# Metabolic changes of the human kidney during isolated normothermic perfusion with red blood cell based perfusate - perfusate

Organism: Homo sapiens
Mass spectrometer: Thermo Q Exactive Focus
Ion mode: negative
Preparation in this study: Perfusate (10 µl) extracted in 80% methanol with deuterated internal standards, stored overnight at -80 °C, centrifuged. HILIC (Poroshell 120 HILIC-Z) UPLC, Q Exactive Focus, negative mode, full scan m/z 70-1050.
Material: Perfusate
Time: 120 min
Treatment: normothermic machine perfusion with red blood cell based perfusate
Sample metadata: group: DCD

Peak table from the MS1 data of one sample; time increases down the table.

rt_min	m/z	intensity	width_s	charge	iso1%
9.63	187.097	2.5e5	11	1	10
9.65	140.986	8.8e4	6	-	-
9.65	91.003	5.4e4	41	-	-
9.65	157.872	3.0e4	32	-	-
9.66	199.033	3.5e4	13	-	-
9.67	105.019	1.9e5	5	-	-
9.67	158.989	3.6e4	86	-	-
9.69	115.059	1.1e5	14	-	-
9.69	196.059	1.1e5	15	-	-
9.69	210.044	4.4e4	13	-	-
9.69	401.141	3.5e4	12	-	-
9.69	142.975	2.9e4	47	-	-
9.70	171.077	3.1e4	15	-	-
9.72	287.081	7.2e4	7	-	-
9.73	140.986	9.3e4	12	-	-
9.74	105.019	2.1e5	2	-	-
9.74	119.069	4.4e4	41	-	-
9.75	135.029	8.9e4	7	-	-
9.76	346.992	2.2e5	17	1	10
9.76	130.957	3.1e4	74	-	-
9.78	213.012	6.8e4	28	-	-
9.79	173.957	4.4e4	86	-	-
9.81	140.971	3.4e4	37	-	-
9.82	157.976	4.4e4	111	-	-
9.83	220.971	7.8e4	92	-	-
9.83	96.986	4.5e4	12	-	-
9.84	135.029	1.3e5	3	-	-
9.87	119.070	3.8e4	22	-	-
9.87	222.968	3.1e4	88	-	-
9.87	141.063	3.0e4	12	-	-
9.88	101.981	5.4e4	34	-	-
9.89	105.019	2.4e5	10	-	-
9.90	332.047	3.8e4	49	-	-
9.91	96.986	4.7e4	6	-	-
9.92	223.020	1.6e5	41	-	-
9.92	154.947	5.3e4	95	-	-
9.92	144.975	3.8e4	32	-	-
9.94	428.102	1.5e5	87	-	-
9.94	368.081	1.8e5	117	-	-
9.95	143.991	4.7e4	34	-	-
9.96	145.098	1.4e5	145	-	-
9.96	181.009	8.4e4	68	-	-
9.96	176.983	7.3e4	99	-	-
9.96	224.096	6.7e4	154	-	-
9.96	232.979	8.1e4	95	-	-
9.96	120.012	7.0e4	25	-	-
9.96	141.061	3.5e4	26	-	-
10.00	96.986	4.4e4	3	-	-
10.01	189.996	3.8e4	22	-	-
10.01	235.973	2.4e5	62	-	-
10.01	236.971	1.4e5	63	-	-
10.01	187.072	1.3e5	40	-	-
10.01	201.025	8.0e4	52	1	14
10.01	149.045	7.2e4	44	-	-
10.01	102.056	6.3e4	15	-	-
10.01	450.084	6.1e4	35	1	19
10.02	105.019	2.6e5	7	-	-
10.03	135.030	2.4e5	15	-	-
10.05	217.003	9.2e4	47	-	-
10.07	105.019	2.5e5	3	-	-
10.08	118.999	4.5e4	7	-	-
10.09	124.025	3.4e4	22	-	-
10.12	96.986	4.7e4	42	-	-
10.12	180.059	3.4e4	23	-	-
10.15	135.030	2.4e5	3	-	-
10.18	240.080	4.0e4	20	-	-
10.21	122.032	3.2e4	2	-	-
10.23	135.030	2.7e5	2	-	-
10.23	171.066	1.7e5	35	-	-
10.23	119.001	4.5e4	12	-	-
10.23	287.081	1.1e5	31	-	-
10.25	116.035	6.7e4	83	-	-
10.26	122.032	3.9e4	2	-	-
10.27	392.042	3.5e4	49	-	-
10.27	187.097	1.1e5	22	1	12
10.28	127.076	2.9e4	43	-	-
10.30	128.035	2.7e5	2	-	-
10.30	122.032	4.3e4	3	-	-
10.31	125.900	3.1e4	7	-	-
10.32	154.965	1.9e5	13	-	-
10.32	158.045	1.5e5	37	-	-
10.33	119.070	4.5e4	5	-	-
10.33	172.061	3.2e4	74	-	-
10.34	125.900	3.6e4	3	-	-
10.34	157.970	5.1e4	21	-	-
10.35	267.109	3.2e4	11	-	-
10.36	249.986	3.6e4	53	-	-
10.37	370.060	8.6e4	55	-	-
10.37	122.032	4.7e4	4	-	-
10.37	118.999	4.8e4	13	-	-
10.38	105.019	2.4e5	43	-	-
10.39	130.051	8.3e4	16	-	-
10.40	144.030	5.8e4	44	-	-
10.40	201.113	4.5e4	20	-	-
10.40	208.934	3.4e4	100	-	-
10.40	177.076	3.3e4	46	-	-
10.40	375.126	1.5e5	13	1	15
10.40	287.081	1.2e5	11	-	-
10.40	184.028	1.0e5	12	-	-
10.40	364.019	5.4e4	9	-	-
